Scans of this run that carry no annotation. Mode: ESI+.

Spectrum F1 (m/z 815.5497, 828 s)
over 50%:
815.549
15 to 50%:
389.247
4 to 15%:
563.373 525.357 505.329 447.282 233.172 186.121 179.065 117.087

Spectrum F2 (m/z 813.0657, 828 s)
over 50%:
679.451 563.364 447.283 215.143 175.131 117.089
15 to 50%:
621.415 554.356 505.323 380.238

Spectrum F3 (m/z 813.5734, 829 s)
over 50%:
795.530 679.446 621.409 564.370 563.367 505.328 447.285 389.244 186.120 175.130

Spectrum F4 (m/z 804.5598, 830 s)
over 50%:
563.367 447.290 233.170 175.131 157.117 117.089
15 to 50%:
737.499 389.245 215.144 157.098

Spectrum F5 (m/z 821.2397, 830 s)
over 50%:
818.518 818.027
15 to 50%:
819.022 817.537 817.052 737.499 554.365 496.327 447.292 438.277

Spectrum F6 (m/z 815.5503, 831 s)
over 50%:
815.552
4 to 15%:
737.494 621.405 563.368 505.327 447.288 389.242 186.121 175.131 117.089

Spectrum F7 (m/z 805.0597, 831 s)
over 50%:
621.410 563.366 505.330 447.285 389.244 175.129 117.088
15 to 50%:
737.490 679.452 390.250

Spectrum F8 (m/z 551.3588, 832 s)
over 50%:
551.365
4 to 15%:
549.230 505.332 496.325 447.285 390.249 389.235 305.089 232.103 146.093

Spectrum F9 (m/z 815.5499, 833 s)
over 50%:
815.550
4 to 15%:
563.368 447.286 175.129
up to 4%:
737.485 679.447 621.410 505.325 389.245 186.120

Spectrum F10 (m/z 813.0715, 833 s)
over 50%:
679.448 621.410 563.369 505.325 447.286 389.245 233.170 186.122 175.130 157.100

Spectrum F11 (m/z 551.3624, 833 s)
over 50%:
551.364
15 to 50%:
525.336
4 to 15%:
549.264 505.321 447.288 389.250 313.186 203.081 175.092 117.089

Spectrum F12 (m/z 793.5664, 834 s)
over 50%:
175.130 157.120 137.102 117.090 115.074 108.083
15 to 50%:
233.171 215.160 173.109 166.125

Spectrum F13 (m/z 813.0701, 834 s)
over 50%:
679.447 621.406 563.368 505.326 447.286 389.246 175.129
15 to 50%:
186.120 157.101 117.088

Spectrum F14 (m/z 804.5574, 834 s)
over 50%:
621.410 563.368 505.329 447.286 389.246 175.130 117.089
15 to 50%:
679.448 331.203 233.170

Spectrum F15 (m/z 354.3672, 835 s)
over 50%:
354.367
15 to 50%:
284.291
4 to 15%:
302.307 285.286 218.806 200.194 158.152 115.051 109.097 102.088

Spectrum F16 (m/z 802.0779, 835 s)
over 50%:
679.448 621.409 563.366 505.326 447.287 389.244 233.170 186.121 175.129 117.089

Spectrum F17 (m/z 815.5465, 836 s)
over 50%:
815.547
4 to 15%:
563.368 505.326 447.283
up to 4%:
737.485 679.447 621.406 389.243 175.128 117.088

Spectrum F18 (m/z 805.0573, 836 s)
over 50%:
621.406 563.367 505.324 447.283 389.244 175.129 117.088
15 to 50%:
737.488 679.444 186.119

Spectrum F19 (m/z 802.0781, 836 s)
over 50%:
621.406 563.365 505.324 447.284 389.243 175.129 117.089
15 to 50%:
233.169 157.117 157.099

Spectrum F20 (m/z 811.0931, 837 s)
over 50%:
679.446 621.405 563.364 505.323 447.284 389.244 186.120 175.129 117.088
15 to 50%:
157.098

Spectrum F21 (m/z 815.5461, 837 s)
over 50%:
815.547
up to 4%:
737.487 679.445 621.407 563.365 505.325 447.283 389.244 186.120 117.089

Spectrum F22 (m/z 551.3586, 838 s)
over 50%:
551.359
15 to 50%:
447.280
4 to 15%:
536.340 505.321 409.257 389.236 332.214 331.205 247.048 117.087

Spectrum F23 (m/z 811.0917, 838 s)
over 50%:
737.487 679.444 621.408 563.365 505.323 447.284 389.243 186.119 175.129 117.088

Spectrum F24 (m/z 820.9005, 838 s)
over 50%:
817.552 817.048
15 to 50%:
818.054 816.547
4 to 15%:
818.552 816.056 554.363 496.320 409.255 117.090

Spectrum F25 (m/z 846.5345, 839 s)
over 50%:
846.535 816.050 815.547
15 to 50%:
816.565 121.027
4 to 15%:
817.034 487.314 233.165 179.067 117.089

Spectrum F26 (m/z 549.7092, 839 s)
over 50%:
506.329 505.330 447.286 438.281 389.241 380.238 331.203 175.128 158.962
15 to 50%:
233.169

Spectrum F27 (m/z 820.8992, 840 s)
over 50%:
817.052
15 to 50%:
818.062 817.549 816.549
4 to 15%:
554.864 554.352 496.332 467.301 438.274 186.116

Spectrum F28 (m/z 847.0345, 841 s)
over 50%:
847.040
15 to 50%:
845.070 844.560 816.046 815.543 179.068
4 to 15%:
817.051 816.554 175.125 121.024

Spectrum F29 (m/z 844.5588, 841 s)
over 50%:
844.562 816.049 179.067
15 to 50%:
815.553 777.537 487.309 447.288 244.152 157.122 117.088

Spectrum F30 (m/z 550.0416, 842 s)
over 50%:
496.325 467.320 439.767 412.953 409.265 389.237 155.097
15 to 50%:
547.391 403.164 199.937

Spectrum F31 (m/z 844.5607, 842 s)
over 50%:
844.570
15 to 50%:
179.065
4 to 15%:
816.036 621.411 619.381 505.314 447.282 233.169 186.121 121.027

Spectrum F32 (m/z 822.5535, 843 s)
over 50%:
822.551
15 to 50%:
467.302 438.283 409.256 186.121 115.073
4 to 15%:
554.357 389.244 342.198 233.170

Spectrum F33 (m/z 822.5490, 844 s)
over 50%:
822.547
15 to 50%:
583.380 555.364 554.356 505.323 496.322 467.298 438.280 175.130 157.115

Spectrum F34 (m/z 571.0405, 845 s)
over 50%:
571.039
15 to 50%:
569.418 554.883 496.314 438.283 389.247 293.182
4 to 15%:
567.303 451.258 291.203

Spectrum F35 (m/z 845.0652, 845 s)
over 50%:
845.065
4 to 15%:
679.447 621.399 563.363 505.328 447.286 186.115
up to 4%:
738.488 389.238 157.118

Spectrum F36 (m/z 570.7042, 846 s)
over 50%:
570.709
4 to 15%:
563.363 561.160 522.036 467.786 447.279 390.243 389.231 380.230 175.132

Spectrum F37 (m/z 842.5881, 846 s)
over 50%:
679.441 621.407 563.367 505.320 447.281 389.241 273.178 233.168 186.119 117.089

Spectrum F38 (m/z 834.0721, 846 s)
over 50%:
795.517 737.489 679.440 621.406 505.326 447.281 389.241 186.117 175.127 117.088

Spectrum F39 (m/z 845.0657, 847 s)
over 50%:
845.063
4 to 15%:
563.362 389.241
up to 4%:
680.441 679.442 622.413 621.402 505.322 447.278 175.130

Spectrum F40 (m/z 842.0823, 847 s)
over 50%:
679.447 621.407 563.363 505.323 447.281 389.240 186.119 117.088
15 to 50%:
737.484 175.129

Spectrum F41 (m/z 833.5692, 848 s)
over 50%:
679.445 621.409 563.365 505.325 389.242 331.201 233.169 175.128 157.099 117.088

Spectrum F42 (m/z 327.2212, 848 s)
over 50%:
327.221
15 to 50%:
325.198
4 to 15%:
256.890 256.257 235.886 210.894 190.996 160.989 136.073 117.959

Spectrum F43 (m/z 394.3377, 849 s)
over 50%:
394.338
15 to 50%:
134.093
up to 4%:
324.257 323.252 322.244 282.214 135.097

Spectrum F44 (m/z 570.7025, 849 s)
over 50%:
570.704
4 to 15%:
563.358 505.327 505.316 447.282 438.279 409.260 389.247 371.232 331.201

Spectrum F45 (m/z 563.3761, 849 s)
over 50%:
447.282 409.259 389.244
15 to 50%:
506.326 505.320 380.229 342.209 313.193 273.179 175.130

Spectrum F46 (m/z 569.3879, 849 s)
over 50%:
563.361 505.325 496.313 468.313 467.301 447.285 409.257 389.240 313.193 117.087

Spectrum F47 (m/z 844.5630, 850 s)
over 50%:
844.564
4 to 15%:
621.404 505.323 447.279 389.243
up to 4%:
737.489 679.444 563.362 215.139 175.128

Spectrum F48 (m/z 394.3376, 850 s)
over 50%:
394.338
15 to 50%:
134.093
4 to 15%:
323.251 322.241
up to 4%:
324.258 282.214 198.990 176.985 135.095 106.062

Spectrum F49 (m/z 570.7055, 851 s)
over 50%:
570.706
4 to 15%:
505.319 447.280 389.247
up to 4%:
563.355 448.292 438.282 371.232 175.126 117.086

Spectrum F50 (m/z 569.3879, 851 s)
over 50%:
563.364 447.281 389.241
15 to 50%:
505.323 438.277 409.254 380.239 371.230 351.219 313.192

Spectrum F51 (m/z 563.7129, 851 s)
over 50%:
525.329 505.328 447.285 438.273 389.240 380.235
15 to 50%:
409.254 351.219 331.200 117.089

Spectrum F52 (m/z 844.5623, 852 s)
over 50%:
844.563
4 to 15%:
679.440 505.324 447.282
up to 4%:
737.482 621.404 563.363 389.242 186.120 117.088

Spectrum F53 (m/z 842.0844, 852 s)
over 50%:
679.444 621.403 563.365 505.322 447.282 389.240 175.128
15 to 50%:
737.482 186.119 157.100

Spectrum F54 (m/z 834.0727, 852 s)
over 50%:
679.445 621.402 563.364 447.282 175.128
15 to 50%:
737.485 505.320 389.241 186.121 117.087

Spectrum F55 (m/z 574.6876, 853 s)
over 50%:
571.712 571.374
15 to 50%:
572.043 571.031 505.314 247.039 175.060
4 to 15%:
563.362 261.124 249.040

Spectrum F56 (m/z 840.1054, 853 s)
over 50%:
679.446 621.403 563.365 505.322 447.284 389.242 233.168 186.118 175.129 117.087

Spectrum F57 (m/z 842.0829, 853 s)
over 50%:
737.478 679.442 621.402 563.361 505.321 447.281 389.241 186.117 175.128 117.087

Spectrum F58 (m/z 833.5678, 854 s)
over 50%:
621.402 563.362 505.319 447.279 389.239 186.117 175.128 117.087
15 to 50%:
679.443 233.168

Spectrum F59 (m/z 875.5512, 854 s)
over 50%:
875.553 845.067 844.560
15 to 50%:
845.557 121.025
4 to 15%:
857.498 846.576 846.076 371.188 179.068

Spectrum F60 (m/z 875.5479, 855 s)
over 50%:
875.548 845.066 844.550
15 to 50%:
845.555
4 to 15%:
873.576 846.109 846.054 505.322 179.063 121.028

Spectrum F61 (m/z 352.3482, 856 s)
over 50%:
352.348
4 to 15%:
332.129 279.104 235.128 210.998 191.119 158.965 156.138 142.109 140.972

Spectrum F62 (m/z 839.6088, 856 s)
over 50%:
737.488 679.444 621.400 563.366 505.326 447.282 389.242 186.117 175.128 117.087

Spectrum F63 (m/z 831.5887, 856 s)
over 50%:
737.477 621.407 505.320 447.281 389.241 233.167 186.118 175.129 157.100 117.087

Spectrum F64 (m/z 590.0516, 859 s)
over 50%:
590.046
15 to 50%:
571.037 563.368 505.312 496.802 467.284 409.774 389.246 380.734 329.223

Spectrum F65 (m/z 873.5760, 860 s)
over 50%:
873.576
15 to 50%:
447.286 389.233 186.118
4 to 15%:
844.545 795.521 244.171 226.272 215.178 206.143

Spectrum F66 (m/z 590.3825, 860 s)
over 50%:
590.381
15 to 50%:
447.284
4 to 15%:
586.508 506.328 389.248 307.091 287.254 248.165 133.082 111.952

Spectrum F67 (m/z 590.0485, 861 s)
over 50%:
590.049
4 to 15%:
563.565 563.362 554.354 505.314 447.270 409.258 389.238 255.146 186.117

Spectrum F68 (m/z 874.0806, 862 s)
over 50%:
874.077
4 to 15%:
872.572 621.396 563.359 505.325
up to 4%:
854.553 795.521 680.444 389.239 157.099

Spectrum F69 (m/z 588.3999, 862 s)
over 50%:
505.318 467.798 447.276 409.249 389.243 342.721
15 to 50%:
506.321 503.306 371.220 313.189

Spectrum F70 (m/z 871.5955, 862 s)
over 50%:
563.357 505.323 448.281 447.279 389.235 186.118 177.115 157.102 117.088
15 to 50%:
679.435

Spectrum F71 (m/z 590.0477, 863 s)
over 50%:
590.049
4 to 15%:
563.359 389.238 175.130
up to 4%:
467.280 380.733 371.229 351.197 342.216 332.206

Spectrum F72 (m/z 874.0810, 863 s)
over 50%:
874.079
4 to 15%:
872.562 447.269 389.241 233.167
up to 4%:
621.404 563.358 505.320 448.287 186.116

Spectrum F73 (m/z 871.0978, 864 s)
over 50%:
795.516 679.442 621.397 619.377 563.365 447.278 389.240 175.128 157.099 117.088

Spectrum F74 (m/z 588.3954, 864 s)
over 50%:
447.279
15 to 50%:
563.363 505.315 467.310 438.773 438.278 389.238 380.248 313.185 175.132

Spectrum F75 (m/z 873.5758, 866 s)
over 50%:
873.575
4 to 15%:
737.482 679.436 621.399 563.359 505.315 447.278 389.239
up to 4%:
796.519 117.086

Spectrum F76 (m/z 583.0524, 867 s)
over 50%:
447.279 438.270 389.238 380.232 351.209 175.128
15 to 50%:
496.312 467.298 409.250 313.186

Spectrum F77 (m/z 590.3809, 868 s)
over 50%:
590.381
4 to 15%:
563.357 447.278 389.236
up to 4%:
505.318 467.291 438.275 409.256 387.212 380.233

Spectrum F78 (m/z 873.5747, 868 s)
over 50%:
873.575
4 to 15%:
563.360 447.277 186.117
up to 4%:
795.524 737.476 679.435 505.320 215.137 157.117

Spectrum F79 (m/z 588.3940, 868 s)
over 50%:
563.351 505.314 447.276 438.274 389.238
15 to 50%:
409.247 380.231 371.228 331.196 175.126

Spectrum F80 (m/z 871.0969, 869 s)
over 50%:
679.439 621.397 563.358 505.320 447.276 389.240 175.128 117.087
15 to 50%:
737.488 233.167

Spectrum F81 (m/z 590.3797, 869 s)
over 50%:
590.379
4 to 15%:
563.358 447.277 389.238
up to 4%:
525.828 505.313 438.273 331.197 313.185 175.124

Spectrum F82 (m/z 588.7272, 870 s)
over 50%:
563.357 505.321 447.276 409.257 389.235 380.229
15 to 50%:
438.276 390.230 175.123 117.086

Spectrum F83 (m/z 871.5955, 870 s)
over 50%:
737.469 679.442 621.399 563.356 505.314 447.276 389.240 175.125
15 to 50%:
244.155 186.115

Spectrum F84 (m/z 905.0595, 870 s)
over 50%:
905.057 875.082 874.072 873.569
15 to 50%:
874.573 331.219
4 to 15%:
274.086 246.129 179.060 121.023

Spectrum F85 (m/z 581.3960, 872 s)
over 50%:
563.362 467.290 447.279 438.273 409.255 389.236 380.232 331.196 313.185 175.125

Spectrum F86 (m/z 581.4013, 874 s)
over 50%:
579.326 525.327 505.314 496.303 467.288 447.277 438.269 409.252 186.113
15 to 50%:
351.219

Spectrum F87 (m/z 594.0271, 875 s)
over 50%:
591.045 590.713
15 to 50%:
591.702 591.383 590.380
4 to 15%:
481.210 247.039 233.041 193.007 174.063

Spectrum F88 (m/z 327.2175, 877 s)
over 50%:
327.215
4 to 15%:
261.874 258.264 257.138 233.882 220.855 196.987 186.215 153.118 134.055

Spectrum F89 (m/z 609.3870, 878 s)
over 50%:
609.388
4 to 15%:
563.348 497.808 447.274 409.256 389.233 334.214 313.187 175.128 174.068

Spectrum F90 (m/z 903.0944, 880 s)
over 50%:
903.085
15 to 50%:
901.583 157.096
4 to 15%:
874.086 795.521 679.435 507.319 506.329 244.153 115.072

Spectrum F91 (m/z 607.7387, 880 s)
over 50%:
563.350 447.273 438.775 438.281 389.239
15 to 50%:
554.323 448.275 380.229 371.204 157.093

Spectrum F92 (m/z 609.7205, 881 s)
over 50%:
609.722
4 to 15%:
563.348 505.304 447.273 438.265 371.230
up to 4%:
448.276 389.234 331.192 175.127

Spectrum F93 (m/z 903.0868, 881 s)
over 50%:
903.082
4 to 15%:
795.508 680.421 679.419 621.387 505.328 447.268 244.151 233.164 117.080

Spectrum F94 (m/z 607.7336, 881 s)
over 50%:
563.346 505.313 447.272 438.273 409.251 390.238 389.235 331.194 313.182
15 to 50%:
342.703

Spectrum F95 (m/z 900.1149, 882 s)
over 50%:
795.510 737.482 679.437 563.352 235.149 215.138 186.113 175.123 157.101 117.082

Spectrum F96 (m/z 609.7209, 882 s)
over 50%:
609.721
4 to 15%:
389.231
up to 4%:
563.343 505.306 467.285 447.274 409.249 371.214 331.193 175.124

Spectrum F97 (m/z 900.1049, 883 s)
over 50%:
679.439 505.311 447.280 390.240 389.234 233.160 186.116 175.124 157.117 157.096

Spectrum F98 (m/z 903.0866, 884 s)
over 50%:
903.085
4 to 15%:
679.434 621.397 563.348 447.275 389.236 186.111
up to 4%:
505.311 244.159 175.123

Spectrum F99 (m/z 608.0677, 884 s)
over 50%:
505.314 447.272 389.234
15 to 50%:
563.350 506.296 467.287 409.248 380.226 175.124 117.086

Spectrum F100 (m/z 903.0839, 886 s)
over 50%:
903.080
4 to 15%:
853.554 795.520 737.474 680.434 679.431 563.352 447.275 175.123 157.095

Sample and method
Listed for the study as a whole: Homo sapiens, Rattus norvegicus
MS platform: maXis
Preparation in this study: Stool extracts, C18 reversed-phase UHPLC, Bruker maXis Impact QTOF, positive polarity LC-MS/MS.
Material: stool
Method: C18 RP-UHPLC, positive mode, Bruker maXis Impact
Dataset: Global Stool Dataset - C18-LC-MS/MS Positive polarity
